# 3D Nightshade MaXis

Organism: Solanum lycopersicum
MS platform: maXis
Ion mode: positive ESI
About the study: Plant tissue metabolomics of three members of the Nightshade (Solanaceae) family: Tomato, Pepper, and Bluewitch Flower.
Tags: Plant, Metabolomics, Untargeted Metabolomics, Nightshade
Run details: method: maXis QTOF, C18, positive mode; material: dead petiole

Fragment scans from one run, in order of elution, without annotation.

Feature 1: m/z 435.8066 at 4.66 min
mz,intensity
127.0387,58
133.0995,76
137.0956,59
145.1028,56
161.0962,77
161.1328,116
193.1195,63
255.2131,105
273.2191,174
274.2204,73
275.2027,57
291.1958,248
293.2094,76
398.3396,151
399.3378,83
416.3510,999
417.3555,375
418.3546,99

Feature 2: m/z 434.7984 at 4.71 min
mz,intensity
139.1115,55
151.1128,48
161.1322,104
171.1165,45
193.1188,71
194.1264,50
207.1335,42
245.1921,48
255.2116,54
263.1993,49
273.2202,159
291.1956,282
292.1995,93
398.3397,135
414.3346,63
416.3519,999
417.3537,327
418.3600,49

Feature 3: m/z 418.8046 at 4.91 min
mz,intensity
105.0721,61
107.0846,44
121.1004,43
133.1004,45
135.1153,77
147.1154,60
157.0995,56
159.1165,56
161.1311,181
162.1381,50
215.1776,62
241.1970,42
255.2092,175
259.2053,117
273.2214,229
274.2256,104
398.3420,192
416.3506,999

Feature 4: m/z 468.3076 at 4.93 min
mz,intensity
161.1300,21
273.2208,142
274.2225,32
401.3018,35
423.2857,895
424.2915,155
425.2942,57
441.2976,22
468.3072,999

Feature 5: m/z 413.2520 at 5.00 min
mz,intensity
141.1228,281
147.1187,242
149.1345,260
155.1061,310
161.1316,530
251.2033,262
255.2069,557
271.2089,297
273.2201,999
396.3123,233
398.3375,543
411.2835,353

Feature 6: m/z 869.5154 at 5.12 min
mz,intensity
255.2073,36
416.3538,73
437.1917,999
438.1943,200
453.1652,343
454.1664,110
455.1672,94
455.3086,59

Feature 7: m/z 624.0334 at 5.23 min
mz,intensity
331.9528,37
393.9698,43
413.9744,32
415.9715,33
455.9884,50
475.9913,45
477.9903,76
540.0041,165
558.0151,63
622.0283,999
624.0320,37

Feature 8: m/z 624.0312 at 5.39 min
mz,intensity
289.9443,31
331.9537,20
393.9698,47
413.9747,34
415.9706,38
455.9833,44
475.9922,47
477.9891,69
540.0039,152
541.0077,28
558.0167,55
622.0291,999

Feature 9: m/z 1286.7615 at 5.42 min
mz,intensity
145.0486,31
168.1365,47
239.2353,52
251.1783,499
252.1824,98
253.1904,32
269.1888,35
376.2975,183
377.3001,36
383.2797,38
394.3094,999
395.3118,280
396.3154,42
401.2882,51
412.3208,92
413.3210,28
1268.7604,34
1286.7667,95

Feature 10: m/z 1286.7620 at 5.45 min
mz,intensity
126.1276,44
127.0385,65
163.1125,52
168.1378,39
227.1747,40
239.2369,50
251.1790,604
252.1811,148
269.1900,46
376.2986,247
377.2957,69
394.3100,999
395.3120,291
396.3114,46
401.2889,82
412.3179,95
413.3206,37
1286.7627,117

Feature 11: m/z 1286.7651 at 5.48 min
mz,intensity
126.1282,73
150.1322,58
157.0995,66
168.1388,60
180.1375,65
239.2387,66
251.1789,330
252.1826,105
376.2989,278
377.2990,79
394.3088,999
395.3136,441
396.3156,92
401.2906,73
402.2818,51
412.3214,177
413.3222,88
1286.7615,171

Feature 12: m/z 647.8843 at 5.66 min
mz,intensity
107.0832,79
114.0913,80
145.0514,84
161.1330,164
239.2339,81
401.2806,74
416.3515,301
417.3543,137
479.1355,88
576.3234,136
576.8204,86
636.8597,68
638.8793,197
639.3835,125
647.8845,999

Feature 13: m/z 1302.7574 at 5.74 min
mz,intensity
145.0485,59
239.1779,43
239.2361,111
267.1735,82
285.1827,131
286.1906,48
383.2792,66
392.2931,42
401.2887,140
410.3042,98
428.3132,161
429.3178,73
446.3253,999
447.3291,259
448.3320,44
846.6072,201
847.6097,108
1302.7585,158

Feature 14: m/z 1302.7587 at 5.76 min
mz,intensity
145.0489,98
175.1111,72
239.2354,157
255.2093,52
285.1842,98
383.2809,65
401.2902,141
402.2934,61
410.3052,82
414.3140,55
416.3536,80
428.3132,130
446.3251,999
447.3280,270
448.3396,54
846.6086,151
847.6096,88
1302.7684,179

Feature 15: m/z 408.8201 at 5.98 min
mz,intensity
95.0867,434
109.1025,411
147.1171,501
161.1305,942
199.1490,408
239.2369,999
240.2401,371
255.2089,879
273.2220,922
383.2736,615
398.3402,876
407.2327,411

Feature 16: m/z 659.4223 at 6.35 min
mz,intensity
97.0279,108
114.0910,105
119.0836,147
126.1283,116
137.1341,113
145.0493,240
147.1160,104
161.1313,138
255.2095,280
267.2667,168
273.2218,110
416.3507,999
417.3513,423
479.1409,125
590.3332,267
590.8375,122
652.8943,207
653.3975,254

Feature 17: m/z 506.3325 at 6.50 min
mz,intensity
136.0620,999
137.0637,68
466.3304,56
506.3313,102

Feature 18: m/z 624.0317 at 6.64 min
mz,intensity
331.9507,27
393.9699,28
413.9761,29
415.9728,27
455.9829,34
475.9941,40
477.9868,92
540.0056,169
540.9997,21
558.0155,41
622.0287,999
624.0341,33

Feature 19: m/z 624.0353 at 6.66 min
mz,intensity
353.9514,24
393.9696,53
413.9729,41
415.9724,27
455.9833,51
475.9941,47
477.9897,78
540.0048,169
541.0073,32
558.0165,53
622.0286,999
624.0325,29

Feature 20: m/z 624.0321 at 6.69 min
mz,intensity
290.9273,21
331.9507,26
351.9622,24
393.9678,67
413.9766,26
415.9717,30
455.9839,37
475.9929,51
477.9886,59
540.0060,141
558.0159,61
622.0287,999
624.0317,25

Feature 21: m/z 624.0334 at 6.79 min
mz,intensity
289.9395,26
351.9616,23
393.9678,41
413.9746,23
415.9730,27
455.9857,29
475.9890,43
477.9879,62
540.0051,148
558.0148,56
622.0286,999
624.0356,41

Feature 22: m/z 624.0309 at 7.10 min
mz,intensity
331.9545,22
351.9618,21
393.9709,38
413.9776,25
415.9710,25
455.9862,39
475.9943,36
477.9903,101
540.0041,176
541.0068,20
558.0159,65
622.0289,999
624.0316,40

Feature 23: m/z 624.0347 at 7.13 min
mz,intensity
331.9533,25
333.9520,20
393.9678,46
413.9745,33
415.9720,33
455.9843,33
475.9937,48
477.9892,71
540.0037,164
541.0052,30
558.0156,87
622.0292,999
624.0316,34

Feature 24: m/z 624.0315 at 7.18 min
mz,intensity
331.9512,35
393.9716,48
413.9773,21
415.9707,42
455.9872,37
475.9901,36
477.9875,64
540.0052,134
541.0049,20
558.0150,47
622.0287,999
624.0298,22

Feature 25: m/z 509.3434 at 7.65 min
mz,intensity
135.1202,49
150.0558,49
152.0696,166
153.0763,47
154.0489,85
168.0642,41
170.0803,79
196.0588,125
197.0761,176
198.0747,144
313.2735,85
506.3512,51
507.3299,55
509.3444,999

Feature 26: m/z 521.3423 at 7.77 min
mz,intensity
152.0683,166
209.0824,234
211.0952,999
227.1281,184
245.1392,233
267.1201,198
313.2713,465
314.2730,456
483.3708,264
519.3303,410
521.3452,685

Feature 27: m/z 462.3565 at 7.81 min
mz,intensity
112.0770,43
123.1183,38
124.0742,36
140.0708,612
141.0744,49
151.1483,58
152.0695,197
168.0652,999
169.0678,93
170.0811,57
181.0908,44

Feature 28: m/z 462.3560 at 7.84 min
mz,intensity
95.0498,30
95.0860,32
109.0999,33
112.0763,41
123.0422,44
123.1169,58
124.0754,29
137.1324,35
140.0699,670
141.0729,74
151.1462,25
152.0697,128
165.1681,23
168.0654,999
169.0689,134
277.2895,22
444.3497,31
462.3506,24

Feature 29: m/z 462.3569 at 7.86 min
mz,intensity
95.0858,31
109.1017,37
112.0754,33
124.0766,38
140.0704,594
141.0734,49
152.0699,189
168.0650,999
169.0689,86

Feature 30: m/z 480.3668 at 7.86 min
mz,intensity
95.0848,37
125.0955,60
137.1307,32
140.0699,335
141.0726,48
153.0897,32
168.0653,999
169.0655,113
171.1018,95
186.0789,42
201.0515,31
227.1270,46
239.2411,30
